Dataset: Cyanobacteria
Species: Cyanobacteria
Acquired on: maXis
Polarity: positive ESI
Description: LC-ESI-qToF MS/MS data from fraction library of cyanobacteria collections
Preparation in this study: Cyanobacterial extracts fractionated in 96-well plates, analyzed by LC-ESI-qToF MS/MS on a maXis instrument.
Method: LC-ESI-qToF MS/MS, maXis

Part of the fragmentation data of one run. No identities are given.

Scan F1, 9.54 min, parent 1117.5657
STRONG (above 25% of base peak): m/z 471.1030 473.1007
WEAK (below 25%): m/z 116.0683 158.9669 167.0746 172.1154 226.9819 288.0254 294.9346 302.9864 343.2292 361.0566 368.6593 422.9533 427.0848 439.1494 442.8653 448.1660 470.3029 472.1068 474.1045 475.1021 505.8575 581.0927 594.2876 632.4717 683.8602 726.5415 738.2394 752.7693 843.7199 999.9124 1024.5232 1024.8162 1067.8096 1117.5507

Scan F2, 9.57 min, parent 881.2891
STRONG (above 25% of base peak): m/z 172.1157 471.1055 472.1071 473.1014 591.2592
WEAK (below 25%): m/z 116.0533 128.1377 158.9694 173.1200 174.1237 175.9536 204.0808 226.9477 227.0688 270.9804 286.0377 288.0289 320.8574 336.9205 404.9161 405.1884 474.1017 475.1025 476.1092 488.8110 531.2401 559.2348 608.2740 609.2570 673.8871 679.8275 712.3797 815.5248 828.7111 878.6720 878.9670

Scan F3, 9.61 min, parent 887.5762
STRONG (above 25% of base peak): m/z 531.2344 559.2273 591.2578 592.2587 609.2651 887.5688
WEAK (below 25%): m/z 197.9747 265.9523 287.1528 311.2622 414.2517 441.3455 465.2407 467.5357 475.1202 485.2881 498.8896 512.4626 515.2506 521.2627 532.2401 533.2075 546.4501 548.2466 549.2469 579.9030 590.3106 593.2620 594.2968 594.9713 608.2682 610.2729 839.3718 869.5609 870.5435 871.5665

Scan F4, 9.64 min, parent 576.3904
STRONG (above 25% of base peak): m/z 574.3952 576.3832
WEAK (below 25%): m/z 158.9693 223.0887 226.9517 229.0733 233.0817 239.2318 254.1431 276.1550 290.1655 298.6715 304.0784 319.1519 365.2509 425.2645 430.8974 437.2411 439.8459 441.3037 463.8682 509.8801 529.4102 540.3174 565.8990 567.2395 569.4742 570.3103 571.8560 573.3548 573.4286 573.4725 573.9056 574.3347 574.8599

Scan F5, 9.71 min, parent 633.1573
STRONG (above 25% of base peak): m/z 633.1497
WEAK (below 25%): m/z 136.0021 149.0446 223.0637 225.0571 226.9521 267.0087 270.0102 283.0499 293.2075 298.0871 299.0804 356.0672 357.0674 358.0732 359.8813 362.9264 364.8972 372.1045 373.0939 374.0736 383.1782 398.9153 416.0359 430.9055 446.1036 465.4125 490.7927 491.2920 498.9055 562.8777 563.3406 574.3953 599.8843 607.8754 627.0525

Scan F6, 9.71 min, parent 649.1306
STRONG (above 25% of base peak): m/z 649.1212
WEAK (below 25%): m/z 158.9617 161.9921 201.1488 217.1100 220.9330 226.9479 252.8724 283.2560 301.1357 302.3007 308.9003 311.9368 346.7850 379.9051 441.3163 442.8789 446.9026 584.8739 588.8948 598.3937 600.4158 632.6224 633.6320 645.3387 646.6133 647.4048 647.4667 647.5239

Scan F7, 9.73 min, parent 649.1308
STRONG (above 25% of base peak): m/z 649.1219
WEAK (below 25%): m/z 129.9848 158.9662 163.9866 214.0449 226.9501 262.2494 265.9622 266.2840 339.0864 347.1695 362.9269 363.9475 375.0873 378.3358 393.1134 408.2908 442.8478 460.2748 465.2323 516.1863 583.2292 603.3552 617.4269 632.6065 643.6463 645.3945 645.4990 646.6094 647.4302 647.5247

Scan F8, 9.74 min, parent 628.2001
STRONG (above 25% of base peak): m/z 223.0638 281.0517 355.0677 356.0703 371.0997 372.0982 373.0991
WEAK (below 25%): m/z 149.0420 207.0332 208.0358 209.0173 224.0627 225.0414 227.0387 243.0547 266.9955 268.9935 282.0555 285.0092 287.0034 288.9228 289.0006 297.0799 299.0628 301.0545 341.0174 357.0627 357.2284 359.0239 374.1021 429.0884 445.1117 446.1153 447.1163 542.1973 595.3599

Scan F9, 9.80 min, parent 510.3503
STRONG (above 25% of base peak): m/z 472.1106 499.3455 507.3233 508.2548 508.3827 508.5587
WEAK (below 25%): m/z 133.0844 155.0691 177.1038 178.1196 216.0909 226.9518 254.1400 256.2641 303.7003 324.3676 359.7455 373.2029 380.2816 418.3124 447.1048 453.7835 454.7963 467.7900 473.1050 474.8063 475.8911 478.3341 494.8752 499.8525 505.2756 507.4386 507.8057 507.8612 508.3275 508.6093

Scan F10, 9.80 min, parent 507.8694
STRONG (above 25% of base peak): m/z 70.0868 127.0497 184.0540 188.1017 240.1254 240.2642 254.1434 286.9102 303.8981 304.7869 346.8000 372.1600 373.2183 373.7091 375.8085 377.2180 430.9265 432.3364 437.2318 441.2663 455.8452 459.2849 471.1102 471.3003 497.3708 499.3526 500.3489 507.8712

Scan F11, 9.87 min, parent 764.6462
STRONG (above 25% of base peak): m/z 236.1498 474.3814 526.4006 764.6393
WEAK (below 25%): m/z 144.0995 195.0928 218.9143 219.1440 226.9535 237.1525 238.9272 243.9397 252.8756 256.9746 288.9348 315.1789 343.2291 355.2113 412.3745 430.9387 442.3161 456.3674 475.3825 476.3757 484.3900 527.4172 528.4221 529.4049 609.5597 612.4079 673.5269 674.5477 719.4882 761.4629 761.6038 762.6254

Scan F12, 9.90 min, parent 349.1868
STRONG (above 25% of base peak): m/z 93.9263 224.1602 278.8903 293.1749 301.8857 302.9552 309.2153 347.1782 347.2541

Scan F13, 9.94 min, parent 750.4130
STRONG (above 25% of base peak): m/z 709.3772 710.3816 711.3797
WEAK (below 25%): m/z 128.9636 199.0966 209.0376 213.1666 235.2075 272.9565 291.2312 298.9435 319.7284 389.1620 416.1540 443.2167 479.3620 491.1811 583.4362 612.9207 617.8575 653.3229 654.3340 655.3192 693.3447 694.3490 695.3451 696.3529 709.5675 710.5166 711.9505 712.3774 713.3992 714.3555 747.5224 748.2170 748.4348

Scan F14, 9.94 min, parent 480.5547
STRONG (above 25% of base peak): m/z 480.5484
WEAK (below 25%): m/z 153.0535 162.9485 177.1038 228.2640 228.2850 229.2784 242.2846 311.2941 337.1069 343.1297 434.2919 441.2957 442.2985 444.2942 447.8037 478.3321 478.8524 478.9623

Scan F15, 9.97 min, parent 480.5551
STRONG (above 25% of base peak): m/z 480.5504
WEAK (below 25%): m/z 158.9694 165.0869 194.9261 226.9548 283.2510 329.1666 333.2121 347.0151 365.1826 413.3371 435.1922 441.2968 444.3067 477.1771 477.3170 478.2567 478.3243

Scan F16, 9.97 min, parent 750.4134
STRONG (above 25% of base peak): m/z 709.3793 710.3846 711.3784
WEAK (below 25%): m/z 133.0959 158.9618 277.2078 335.9021 366.9037 465.2454 509.4760 521.2196 653.3121 693.3528 695.3389 707.1996 710.0876 710.2847 712.3803 712.4836 713.3788 750.4045

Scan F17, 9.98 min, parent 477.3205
STRONG (above 25% of base peak): m/z 127.1506 129.1399 155.9626 256.2997 270.3166 309.1874 320.8717 343.8784 364.3882 371.1587 375.1530 395.1404 403.1640 403.3158 422.3477 441.2706 441.7682 446.2636 459.2679 459.3404 474.2143 474.7457 475.2402 475.4118 477.3160

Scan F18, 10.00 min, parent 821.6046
STRONG (above 25% of base peak): m/z 821.5931
WEAK (below 25%): m/z 158.9599 226.9540 235.1068 252.8790 280.9647 284.2702 308.1035 313.2741 320.8895 325.0526 335.9277 353.1890 357.1383 357.3339 388.8362 409.0313 425.7451 430.9100 460.2195 467.2823 495.4200 523.3644 560.9092 618.1890 709.4825 733.6827 754.0257 757.4067 783.7018 785.5749 817.4894 817.6682 818.8466 819.5217 819.6083

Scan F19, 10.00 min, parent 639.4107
STRONG (above 25% of base peak): m/z 283.2624 639.4041
WEAK (below 25%): m/z 140.0799 147.1195 165.0179 210.1093 226.9479 268.9665 270.9840 284.2591 285.1130 296.9648 301.1739 310.3257 311.2921 326.8167 336.9315 367.9222 371.1664 419.2248 419.2614 424.2312 455.3101 470.3159 481.2942 507.1429 569.3142 570.2299 570.3203 599.3975 602.3342 616.6758 618.4810 622.3474 636.9139 637.5367

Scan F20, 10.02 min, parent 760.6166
STRONG (above 25% of base peak): m/z 236.1502 474.3782 526.4054
WEAK (below 25%): m/z 158.9665 200.9514 226.9531 237.1510 241.1289 258.2013 263.2367 264.9767 282.8995 380.8447 388.8402 393.2913 403.3279 404.9082 411.0907 430.9101 456.3658 457.3678 475.3782 491.9224 498.4101 500.3906 502.4105 511.8192 531.4036 587.4185 627.1129 673.5457 674.5307 675.5380 687.5679 714.4317 756.9140

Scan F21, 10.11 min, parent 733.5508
STRONG (above 25% of base peak): m/z 733.5405
WEAK (below 25%): m/z 158.9581 226.9474 236.1499 265.9689 279.9748 294.9414 298.0908 311.2835 361.2382 362.9361 365.2587 388.8597 392.2821 392.3130 401.2203 430.9215 456.3647 464.9804 474.3781 482.3673 500.3901 529.7487 602.4270 623.2414 662.8170 665.3658 687.4924 729.5080 729.5739 731.0276 731.4162 731.4698

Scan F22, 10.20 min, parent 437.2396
STRONG (above 25% of base peak): m/z 129.9849 156.9809 184.8877 189.0830 220.9303 226.9550 277.9607 283.3015 288.9197 300.9738 315.1227 320.8632 321.1500 325.0061 331.2173 339.3654 366.2371 371.1610 393.3586 396.9903 397.1846 434.2903 435.2131 435.2797 435.3398 435.7241

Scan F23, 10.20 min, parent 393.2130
STRONG (above 25% of base peak): m/z 393.2119
WEAK (below 25%): m/z 149.0226 168.0355 226.9490 237.1834 327.1012 329.2426 331.1883 350.1848 367.2165 391.1080 391.2893

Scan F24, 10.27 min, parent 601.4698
STRONG (above 25% of base peak): m/z 601.4614
WEAK (below 25%): m/z 158.9619 174.9362 243.9400 316.9199 327.1911 329.2390 378.9092 397.0060 401.9463 430.9308 469.9253 498.9302 512.2426 516.2592 532.8682 564.8395 590.3935 598.3804 598.8893 599.2028 599.3341 599.3533 599.4103

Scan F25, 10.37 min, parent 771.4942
STRONG (above 25% of base peak): m/z 226.9504 771.4848
WEAK (below 25%): m/z 64.9898 107.9708 158.9617 195.0022 197.9723 227.9605 260.9590 295.1365 296.8965 311.2943 328.9034 362.9324 362.9700 400.8898 429.3007 430.9092 435.3587 498.8593 498.9031 499.3973 502.9615 507.1388 566.8820 568.8815 570.3064 573.1520 591.3468 634.8785 654.4821 685.0322 734.5730 767.6509 768.5208 769.4780

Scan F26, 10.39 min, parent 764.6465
STRONG (above 25% of base peak): m/z 474.3779 764.6375
WEAK (below 25%): m/z 144.1010 158.9640 159.9647 198.9816 218.1409 226.9513 236.1476 330.2474 332.9618 363.0374 389.8575 395.1764 456.3696 457.3746 457.6959 475.3828 494.1175 494.5747 498.3785 502.4089 521.7772 524.4034 526.4022 543.8350 557.8887 572.8710 576.5303 582.8888 674.5392 699.4997 751.2364 760.4831 760.8289 762.5963

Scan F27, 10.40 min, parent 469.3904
STRONG (above 25% of base peak): m/z 469.3840
WEAK (below 25%): m/z 133.0914 158.9624 172.1181 172.1389 185.8839 226.9545 243.1233 265.9666 265.9951 275.1047 331.1087 386.8612 402.1779 422.4299 427.2787 428.1263 428.2746 438.7578 466.3239 466.5325 466.8139 467.2182 467.2704 467.5312

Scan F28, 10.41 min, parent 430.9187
STRONG (above 25% of base peak): m/z 226.9510
WEAK (below 25%): m/z 90.9758 158.9652 162.0607 226.9881 227.9520 261.1327 265.9626 298.0223 311.2917 346.1892 361.1251 363.0640 363.9291 365.1070 415.2608 428.2742 429.1704 429.3189 429.3853

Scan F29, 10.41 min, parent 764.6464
STRONG (above 25% of base peak): m/z 236.1484 474.3766 526.4092 764.6356
WEAK (below 25%): m/z 133.0891 158.9650 162.0734 167.1082 220.9541 226.9513 243.9370 330.6671 430.9146 457.3592 475.3810 475.4316 485.4206 490.8376 501.7662 502.4049 503.3634 503.4193 505.4418 508.3947 509.4227 527.4192 610.5045 621.4150 629.8974 667.8689 674.5406 729.4633 747.9129 748.9147 760.4503 762.6082

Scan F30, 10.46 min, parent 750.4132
STRONG (above 25% of base peak): m/z 709.3759 710.3830 711.3777
WEAK (below 25%): m/z 158.9635 226.9494 226.9789 229.9630 231.1203 255.9040 274.9428 336.9279 368.3652 372.8977 431.1167 432.9533 434.3085 442.2955 447.9068 459.8611 477.9122 495.5618 544.8934 583.2681 627.4518 631.4280 683.4544 685.4099 694.3505 709.2441 710.4898 712.3824 713.3773 746.5903 746.8391 747.8423 750.4055
